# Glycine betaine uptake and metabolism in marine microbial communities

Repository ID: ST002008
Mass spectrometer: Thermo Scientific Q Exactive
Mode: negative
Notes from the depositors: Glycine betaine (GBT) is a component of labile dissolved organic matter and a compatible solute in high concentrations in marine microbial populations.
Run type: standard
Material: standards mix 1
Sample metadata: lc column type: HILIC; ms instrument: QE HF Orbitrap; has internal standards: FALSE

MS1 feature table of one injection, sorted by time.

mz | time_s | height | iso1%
107.024 | 708 | 1.7e5 | -
61.037 | 708 | 1.4e5 | -
125.035 | 708 | 1.3e5 | -
98.024 | 710 | 4.9e5 | -
516.157 | 710 | 4.0e5 | -
343.114 | 710 | 1.7e5 | -
129.091 | 710 | 1.4e5 | -
227.876 | 710 | 1.4e5 | -
115.003 | 710 | 1.3e5 | -
404.105 | 711 | 8.9e5 | -
60.870 | 711 | 7.6e5 | -
61.027 | 711 | 3.1e5 | -
363.079 | 711 | 1.1e5 | -
211.037 | 712 | 2.7e5 | -
130.050 | 712 | 2.0e5 | -
171.138 | 712 | 1.5e5 | -
474.147 | 713 | 2.1e5 | -
363.091 | 713 | 1.9e5 | -
342.113 | 714 | 8.4e5 | -
214.048 | 714 | 3.9e5 | -
377.086 | 714 | 1.9e5 | -
61.009 | 714 | 1.5e5 | -
159.067 | 714 | 9.8e4 | -
103.998 | 714 | 9.2e4 | -
88.039 | 715 | 2.9e5 | -
138.019 | 715 | 1.2e5 | -
118.040 | 716 | 2.8e5 | -
405.109 | 716 | 1.3e5 | -
114.935 | 717 | 2.3e5 | -
221.999 | 717 | 1.8e5 | -
96.969 | 718 | 7.7e5 | -
245.087 | 718 | 5.4e5 | -
343.064 | 718 | 3.3e5 | -
166.014 | 718 | 1.9e5 | -
78.958 | 718 | 1.7e5 | -
80.916 | 718 | 2.9e5 | -
245.939 | 718 | 2.9e5 | -
60.979 | 718 | 1.9e5 | -
808.119 | 718 | 1.5e5 | -
88.003 | 719 | 1.6e5 | -
221.972 | 721 | 4.6e5 | -
60.957 | 721 | 3.2e5 | -
84.008 | 721 | 2.6e5 | -
247.936 | 721 | 2.2e5 | -
249.934 | 721 | 1.5e5 | -
487.131 | 721 | 1.5e5 | -
129.018 | 721 | 1.1e5 | -
239.945 | 721 | 1.0e5 | -
109.040 | 722 | 9.1e5 | -
122.024 | 722 | 6.6e5 | -
147.029 | 722 | 5.2e5 | -
61.005 | 722 | 2.4e5 | -
131.035 | 722 | 1.3e5 | -
100.039 | 722 | 1.1e5 | -
73.028 | 723 | 7.0e5 | -
61.043 | 723 | 1.3e5 | -
150.066 | 724 | 1.5e5 | -
263.098 | 724 | 1.1e5 | -
99.008 | 725 | 1.7e5 | -
89.023 | 725 | 1.4e5 | -
560.876 | 726 | 1.0e5 | -
227.873 | 729 | 2.3e5 | -
181.014 | 729 | 1.9e5 | -
60.870 | 730 | 5.3e5 | -
239.017 | 730 | 1.8e5 | -
213.073 | 730 | 1.6e5 | -
293.176 | 730 | 1.0e5 | -
129.055 | 730 | 8.3e4 | -
96.976 | 730 | 1.6e5 | -
209.024 | 730 | 1.3e5 | -
72.008 | 731 | 1.4e5 | -
267.048 | 732 | 8.0e5 | -
196.070 | 732 | 2.1e5 | -
171.006 | 732 | 2.1e5 | -
148.961 | 732 | 9.0e4 | -
193.072 | 734 | 1.2e5 | -
116.927 | 736 | 4.8e5 | -
105.935 | 736 | 4.1e5 | -
123.901 | 736 | 3.0e5 | -
138.066 | 736 | 1.5e5 | -
85.028 | 736 | 1.1e5 | -
61.027 | 737 | 2.8e5 | -
75.993 | 738 | 1.9e5 | -
60.967 | 739 | 6.0e5 | -
187.062 | 743 | 1.5e5 | -
101.034 | 743 | 7.3e4 | -
121.028 | 744 | 6.4e5 | -
156.942 | 744 | 1.5e5 | -
171.138 | 744 | 1.5e5 | -
172.976 | 744 | 1.4e5 | -
213.985 | 744 | 1.4e5 | -
560.875 | 744 | 1.2e5 | -
271.105 | 746 | 2.3e5 | -
121.051 | 747 | 5.3e5 | -
71.013 | 747 | 3.6e5 | -
76.990 | 747 | 2.4e5 | -
135.944 | 747 | 1.7e5 | -
165.078 | 747 | 1.2e5 | -
61.003 | 748 | 4.8e5 | -
198.078 | 748 | 2.2e5 | -
173.083 | 748 | 1.9e5 | -
184.062 | 748 | 1.3e5 | -
132.983 | 748 | 2.5e5 | -
60.870 | 749 | 5.4e5 | -
65.997 | 749 | 2.5e5 | -
238.949 | 749 | 1.4e5 | -
163.062 | 750 | 3.8e5 | -
131.035 | 751 | 8.0e5 | -
118.040 | 751 | 7.3e5 | -
130.040 | 751 | 6.8e5 | -
120.056 | 751 | 6.7e5 | -
157.051 | 751 | 6.3e5 | -
175.062 | 751 | 4.8e5 | -
147.067 | 751 | 4.0e5 | -
107.043 | 751 | 3.6e5 | -
90.009 | 751 | 3.5e5 | -
186.078 | 751 | 3.4e5 | -
189.078 | 751 | 3.0e5 | -
172.062 | 751 | 2.7e5 | -
202.073 | 751 | 2.6e5 | -
190.073 | 751 | 2.6e5 | -
146.071 | 751 | 2.5e5 | -
149.046 | 751 | 2.5e5 | -
160.051 | 751 | 2.4e5 | -
161.046 | 751 | 1.8e5 | -
146.035 | 751 | 1.7e5 | -
210.078 | 751 | 1.6e5 | -
105.935 | 751 | 1.2e5 | -
135.055 | 751 | 1.1e5 | -
160.062 | 751 | 9.2e4 | -
148.961 | 752 | 1.6e5 | -
157.012 | 752 | 1.2e5 | -
152.046 | 753 | 1.3e5 | -
100.003 | 753 | 9.8e4 | -
180.957 | 756 | 2.2e5 | -
61.027 | 757 | 2.7e5 | -
103.998 | 757 | 1.1e5 | -
383.077 | 757 | 8.4e4 | -
89.023 | 758 | 2.2e5 | -
72.008 | 758 | 1.6e5 | -
96.976 | 758 | 1.4e5 | -
280.906 | 758 | 1.0e5 | -
60.974 | 759 | 1.6e5 | -
135.017 | 760 | 1.9e5 | -
102.055 | 761 | 1.0e5 | -
82.040 | 762 | 8.5e5 | -
136.051 | 762 | 8.3e5 | -
148.051 | 762 | 8.1e5 | -
163.062 | 762 | 7.2e5 | -
82.029 | 762 | 7.0e5 | -
121.051 | 762 | 6.8e5 | -
133.051 | 762 | 6.8e5 | -
105.045 | 762 | 6.5e5 | -
120.056 | 762 | 6.4e5 | -
122.035 | 762 | 6.3e5 | -
134.035 | 762 | 6.2e5 | -
131.035 | 762 | 6.0e5 | -
150.066 | 762 | 5.9e5 | -
110.035 | 762 | 5.9e5 | -
81.045 | 762 | 5.8e5 | -
123.055 | 762 | 5.3e5 | -
107.024 | 762 | 5.0e5 | -
159.067 | 762 | 4.9e5 | -
162.066 | 762 | 4.7e5 | -
171.067 | 762 | 4.7e5 | -
175.062 | 762 | 4.6e5 | -
124.051 | 762 | 4.6e5 | -
95.024 | 762 | 4.2e5 | -
118.040 | 762 | 4.2e5 | -
147.067 | 762 | 4.0e5 | -
186.078 | 762 | 3.9e5 | -
125.034 | 762 | 3.5e5 | -
111.055 | 762 | 3.3e5 | -
138.066 | 762 | 3.3e5 | -
108.019 | 762 | 3.2e5 | -
189.077 | 762 | 3.1e5 | -
97.040 | 762 | 3.0e5 | -
121.040 | 762 | 3.0e5 | -
149.046 | 762 | 2.8e5 | -
144.056 | 762 | 2.7e5 | -
99.019 | 762 | 2.7e5 | -
177.077 | 762 | 2.4e5 | -
76.003 | 762 | 2.4e5 | -
173.083 | 762 | 2.3e5 | -
96.056 | 762 | 2.2e5 | -
202.073 | 762 | 2.0e5 | -
146.072 | 762 | 2.0e5 | -
111.019 | 762 | 1.9e5 | -
213.073 | 762 | 1.7e5 | -
72.992 | 762 | 1.5e5 | -
96.008 | 762 | 1.3e5 | -
88.003 | 763 | 1.6e5 | -
100.984 | 766 | 2.9e5 | -
140.965 | 767 | 2.3e5 | -
87.019 | 767 | 1.7e5 | -
246.930 | 767 | 1.4e5 | -
60.957 | 768 | 2.7e5 | -
85.028 | 768 | 1.4e5 | -
227.871 | 769 | 2.0e5 | -
131.035 | 770 | 2.8e5 | -
